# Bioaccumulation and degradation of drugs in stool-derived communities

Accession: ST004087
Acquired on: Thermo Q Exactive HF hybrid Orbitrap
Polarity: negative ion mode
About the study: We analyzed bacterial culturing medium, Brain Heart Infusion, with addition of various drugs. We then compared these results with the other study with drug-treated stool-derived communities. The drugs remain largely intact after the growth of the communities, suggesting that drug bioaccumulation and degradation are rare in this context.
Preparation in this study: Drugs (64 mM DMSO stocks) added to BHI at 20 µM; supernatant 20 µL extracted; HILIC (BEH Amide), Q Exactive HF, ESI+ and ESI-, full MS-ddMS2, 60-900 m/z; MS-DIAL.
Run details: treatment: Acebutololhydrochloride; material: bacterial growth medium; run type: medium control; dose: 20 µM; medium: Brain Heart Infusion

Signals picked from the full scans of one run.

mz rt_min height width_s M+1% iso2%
225.124 0.53 8.1e5 5 14 -
230.082 0.53 4.8e5 7 - -
93.034 0.53 4.6e5 4 - -
259.192 0.53 3.9e5 2 - -
269.114 0.53 3.5e5 6 - -
230.996 0.53 3.2e5 3 - -
143.034 0.53 2.8e5 5 - -
253.003 0.53 2.8e5 2 - -
396.214 0.53 2.6e5 3 - -
194.046 0.53 2.4e5 8 - -
253.119 0.53 2.4e5 5 - -
119.975 0.53 2.4e5 2 - -
292.119 0.53 2.1e5 5 - -
254.103 0.53 2.0e5 8 - -
464.163 0.53 1.9e5 3 - -
388.224 0.53 1.9e5 2 - -
127.952 0.53 1.8e5 2 - -
199.097 0.53 1.7e5 2 - -
132.867 0.53 1.7e5 11 - -
79.956 0.53 1.4e5 4 - -
182.028 0.53 1.3e5 3 - -
238.108 0.54 1.2e6 6 16 -
129.018 0.54 1.2e6 1 - -
110.024 0.54 5.9e5 2 - -
177.040 0.54 4.8e5 5 - -
224.093 0.54 4.5e5 6 - -
152.035 0.54 4.4e5 4 - -
124.040 0.54 4.3e5 5 - -
283.130 0.54 3.8e5 6 - -
512.148 0.54 3.8e5 2 - -
112.963 0.54 2.5e5 4 - -
242.103 0.54 2.1e5 2 - -
466.160 0.54 2.1e5 3 - -
355.092 0.54 1.7e5 3 - -
157.067 0.54 1.6e5 3 - -
232.092 0.54 1.5e5 6 - -
99.044 0.54 1.4e5 4 - -
329.234 0.55 2.9e5 3 - -
272.000 0.55 2.1e5 3 - -
202.929 0.55 1.9e5 3 - -
